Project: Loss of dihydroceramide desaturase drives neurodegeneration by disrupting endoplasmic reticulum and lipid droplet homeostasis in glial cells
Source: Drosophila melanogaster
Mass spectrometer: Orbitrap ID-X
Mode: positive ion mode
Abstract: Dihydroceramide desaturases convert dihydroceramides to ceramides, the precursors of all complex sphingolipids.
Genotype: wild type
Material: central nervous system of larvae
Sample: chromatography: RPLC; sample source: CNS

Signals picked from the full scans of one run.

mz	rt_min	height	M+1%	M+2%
1440.079	16.99	3.7e5	25	-
758.569	16.99	6.2e5	-	-
762.502	17.05	6.1e5	-	-
664.551	17.06	2.0e6	43	9
692.582	17.06	9.9e5	46	11
734.629	17.06	4.8e5	54	16
1462.083	17.07	8.1e5	92	42
746.560	17.11	6.4e6	17	-
831.658	17.11	9.8e5	47	-
604.538	17.11	4.5e5	-	-
744.593	17.11	3.9e5	-	-
726.543	17.11	4.6e5	51	-
603.535	17.13	9.8e5	-	-
744.553	17.13	5.3e7	46	-
766.535	17.13	3.9e6	46	11
1488.098	17.13	2.7e6	89	44
845.674	17.14	7.7e5	51	-
788.517	17.17	6.8e5	49	-
639.640	17.22	3.6e5	47	-
560.501	17.22	1.1e6	38	7
625.624	17.22	6.5e5	41	10
596.572	17.22	5.9e5	38	8
538.519	17.24	4.6e6	36	7
520.509	17.24	3.9e6	38	7
582.557	17.24	9.0e5	40	9
1472.103	17.27	1.6e6	96	47
728.558	17.29	4.6e7	47	12
1456.108	17.29	1.4e6	99	44
815.663	17.29	9.3e5	47	14
587.540	17.29	8.8e5	43	10
829.679	17.29	7.1e5	59	14
750.540	17.31	2.7e6	45	11
594.509	17.34	1.6e6	38	8
772.522	17.34	6.2e5	47	13
622.540	17.35	1.5e6	42	9
664.587	17.35	5.9e5	48	10
599.465	17.38	4.6e5	40	10
754.619	17.38	4.3e5	51	13
608.525	17.46	8.2e5	42	-
613.480	17.46	4.3e5	46	12
620.525	17.51	7.6e5	43	9
648.556	17.51	7.3e5	44	9
690.603	17.51	4.0e5	45	11
625.480	17.52	7.6e5	42	9
732.554	17.55	6.3e5	44	10
998.288	17.57	3.9e5	97	78
1025.299	17.57	3.5e5	84	72
762.601	17.63	3.8e5	48	12
537.535	17.64	9.9e5	37	-
770.569	17.64	3.8e5	49	13
639.659	17.64	3.6e5	-	-
608.525	17.66	6.4e5	41	9
582.593	17.66	5.0e5	42	8
624.640	17.67	1.0e6	45	11
638.656	17.67	8.5e5	-	-
613.480	17.67	3.6e5	55	12
710.593	17.73	5.5e5	45	11
560.471	17.75	3.9e5	41	5
788.616	17.81	4.0e6	47	13
634.540	17.81	1.2e6	43	10
639.496	17.81	6.0e5	45	10
704.559	17.83	9.4e6	44	11
726.541	17.83	1.5e6	42	-
748.523	17.83	5.5e5	43	-
728.559	17.91	4.5e5	47	-
720.554	17.95	5.9e5	45	10
774.538	18.02	6.9e5	52	12
752.556	18.02	2.4e6	45	11
817.679	18.04	5.7e5	50	15
831.694	18.04	4.9e5	51	14
1460.140	18.05	5.1e5	93	49
589.555	18.05	4.4e5	43	12
730.574	18.06	2.3e7	46	11
1476.134	18.07	1.1e6	85	41
746.569	18.09	3.1e7	47	13
1492.129	18.09	9.7e5	97	55
605.550	18.09	6.7e5	42	-
833.674	18.09	6.7e5	48	16
847.689	18.09	5.7e5	49	14
791.627	18.09	4.3e5	47	16
717.590	18.10	6.7e5	46	12
768.551	18.11	2.6e6	45	12
666.567	18.11	5.5e5	42	12
790.533	18.14	6.7e5	-	-
589.480	18.19	3.7e5	42	9
721.507	18.31	8.4e5	56	12
706.496	18.31	4.0e5	-	-
736.543	18.32	2.0e6	50	14
686.439	18.32	6.5e5	-	-
750.558	18.32	2.2e7	53	14
708.511	18.32	1.1e7	49	13
680.480	18.32	4.6e6	45	11
707.491	18.32	9.6e5	-	-
1370.956	18.32	6.1e5	104	50
764.574	18.33	2.1e7	54	15
1413.003	18.33	1.7e6	103	53
1427.019	18.33	8.5e5	104	55
663.454	18.34	6.3e6	45	11
685.436	18.34	1.3e6	-	-
778.589	18.34	7.8e5	53	15
772.585	18.35	4.2e5	53	15
778.572	18.40	5.5e5	49	11
610.184	18.40	4.8e5	51	30
756.590	18.41	3.0e6	46	13
610.541	18.42	7.9e5	42	10
615.496	18.42	7.5e5	49	11
566.551	18.44	1.6e6	40	7
588.533	18.45	6.1e5	39	9
548.540	18.46	1.0e6	40	7
718.538	18.56	6.2e6	43	-
760.584	18.56	5.9e6	46	10
758.569	18.56	4.9e6	43	-
744.554	18.56	4.7e6	42	-
786.600	18.56	3.1e6	45	20
716.522	18.56	2.8e6	45	-
732.554	18.56	2.7e6	45	-
784.585	18.56	2.6e6	48	-
728.559	18.56	2.6e6	47	-
746.569	18.56	2.5e6	50	13
636.556	18.56	2.2e6	42	9
730.574	18.56	2.1e6	43	10
742.538	18.56	1.8e6	56	-
756.554	18.56	1.5e6	44	-
531.408	18.56	1.3e6	32	-
714.507	18.56	9.9e5	-	-
730.538	18.56	9.9e5	-	-
740.521	18.56	9.2e5	41	-
782.569	18.56	8.7e5	-	-
704.559	18.56	7.6e5	44	-
690.507	18.56	7.6e5	-	-
618.513	18.56	7.5e5	-	-
576.466	18.56	6.5e5	-	-
766.535	18.56	4.8e5	47	-
632.528	18.56	3.9e5	-	-
641.512	18.56	1.1e6	44	10
650.572	18.56	4.1e5	38	8
622.541	18.56	4.0e5	48	11
664.587	18.56	3.8e5	53	14
730.574	18.68	3.6e5	44	10
636.556	18.76	3.4e5	41	11
666.687	18.79	1.5e6	46	-
565.567	18.80	1.8e6	39	8
610.624	18.80	1.1e6	40	10
652.671	18.81	2.0e6	45	10
754.572	18.82	1.8e6	47	12
776.554	18.82	7.0e5	51	11
732.590	18.83	1.0e7	47	11
1173.336	19.05	3.9e5	101	90
1146.325	19.06	3.7e5	108	105
758.606	19.07	2.4e6	47	13
780.588	19.07	4.6e5	47	13
774.600	19.10	9.8e5	50	15
612.556	19.22	4.5e5	41	-
617.511	19.22	7.0e5	48	10
643.527	19.32	4.4e5	41	10
638.572	19.32	6.4e5	42	9
684.203	19.37	3.6e6	63	42
760.621	19.76	1.1e6	50	12
593.598	19.78	6.6e5	40	8
694.718	19.78	5.2e5	47	13
680.703	19.80	6.5e5	45	-
638.656	19.80	3.8e5	-	-
1321.374	20.17	3.4e5	110	-
758.222	20.28	4.6e6	74	53
785.233	20.28	5.4e5	65	47
647.459	20.86	8.5e6	47	11
1438.973	20.86	3.6e5	85	41
809.484	21.00	5.6e5	56	14
832.240	21.05	7.3e5	74	58
1388.957	21.07	3.8e5	90	37
786.700	21.15	3.8e5	53	13
1414.973	21.17	5.0e5	91	46
1440.989	21.25	4.4e5	87	45
788.676	21.55	3.4e5	55	-
812.655	21.83	1.1e6	64	18
840.686	21.83	7.9e5	64	21
764.676	21.96	3.6e5	54	-
790.692	22.12	6.8e5	54	-
818.723	22.12	4.9e5	60	19
980.278	22.16	3.8e5	86	82
816.707	22.18	1.0e6	57	-
844.738	22.18	7.5e5	60	19
842.723	22.21	1.6e6	60	-
870.754	22.21	1.1e6	67	22
912.801	22.21	3.4e5	67	23
847.678	22.22	3.7e5	60	20
868.739	22.29	1.1e6	60	-
896.770	22.29	7.9e5	67	20
794.722	22.47	5.1e5	57	16
766.692	22.48	6.6e5	52	-
792.707	22.54	1.4e6	54	-
820.738	22.54	9.5e5	56	17
818.723	22.57	2.0e6	59	-
888.801	22.57	4.6e5	66	22
846.752	22.59	1.4e6	62	-
823.678	22.59	4.6e5	-	-
1054.296	22.59	7.5e5	105	92
1081.307	22.60	4.8e5	104	94
844.739	22.70	3.9e6	58	-
872.769	22.70	2.7e6	63	19
849.694	22.70	8.1e5	52	19
914.817	22.70	9.4e5	61	23
928.832	22.70	6.4e5	65	23
870.754	22.74	3.7e6	62	-
898.785	22.74	2.6e6	63	21
940.832	22.74	8.3e5	65	24
875.710	22.74	7.3e5	61	19
954.848	22.74	5.6e5	66	22
896.770	22.79	9.4e5	63	-
924.801	22.80	6.8e5	64	22
1128.315	22.94	1.2e6	107	107
1155.326	22.94	7.7e5	98	93
1170.342	22.94	3.3e5	95	61
794.723	22.96	1.1e6	53	16
822.752	22.97	8.2e5	55	20
820.739	23.01	3.2e6	54	-
848.768	23.01	2.3e6	58	17
890.817	23.01	7.6e5	62	18
825.694	23.01	6.2e5	59	18
904.832	23.01	5.4e5	62	22
846.754	23.05	5.8e6	59	-
851.710	23.05	1.1e6	59	18
930.848	23.05	1.0e6	65	22
874.785	23.05	4.2e6	60	20
916.832	23.05	1.4e6	65	21
942.848	23.12	1.1e6	67	24
956.864	23.12	8.1e5	66	26
872.770	23.12	4.8e6	61	-
900.801	23.12	3.5e6	62	21
877.725	23.12	9.0e5	64	21
898.786	23.16	1.6e6	67	-
926.817	23.16	1.1e6	67	23
1202.333	23.21	1.7e6	115	-
1229.345	23.21	8.4e5	117	-
1243.360	23.21	3.4e5	111	-
822.754	23.38	1.1e6	57	17
850.782	23.38	8.9e5	59	17
848.770	23.41	3.8e6	61	-
876.800	23.41	2.8e6	64	20
918.848	23.41	9.7e5	68	22
853.725	23.41	7.7e5	57	17
932.864	23.41	6.4e5	69	26
1280.351	23.43	7.2e5	-	-
1305.364	23.43	6.7e5	68	-
874.786	23.46	4.2e6	59	-
902.816	23.46	3.0e6	65	22
1276.352	23.46	1.3e6	122	-
944.864	23.46	9.7e5	66	22
879.741	23.46	7.3e5	64	20
958.879	23.46	6.6e5	70	24
1281.350	23.46	4.2e5	47	-
1303.363	23.46	5.6e5	123	-
900.801	23.47	1.2e6	71	-
928.832	23.47	7.9e5	77	28
1350.371	23.64	9.9e5	127	-
1377.381	23.64	5.5e5	135	-
850.786	23.75	7.3e5	60	18
876.801	23.76	1.9e6	59	-
904.832	23.76	1.4e6	65	20
946.879	23.76	4.2e5	66	25
903.819	23.76	3.5e5	-	-
902.817	23.79	4.3e5	-	-
930.848	23.79	3.4e5	61	26
1425.390	23.82	8.9e5	106	89
1424.390	23.82	6.3e5	-	-
1451.401	23.82	3.9e5	134	-
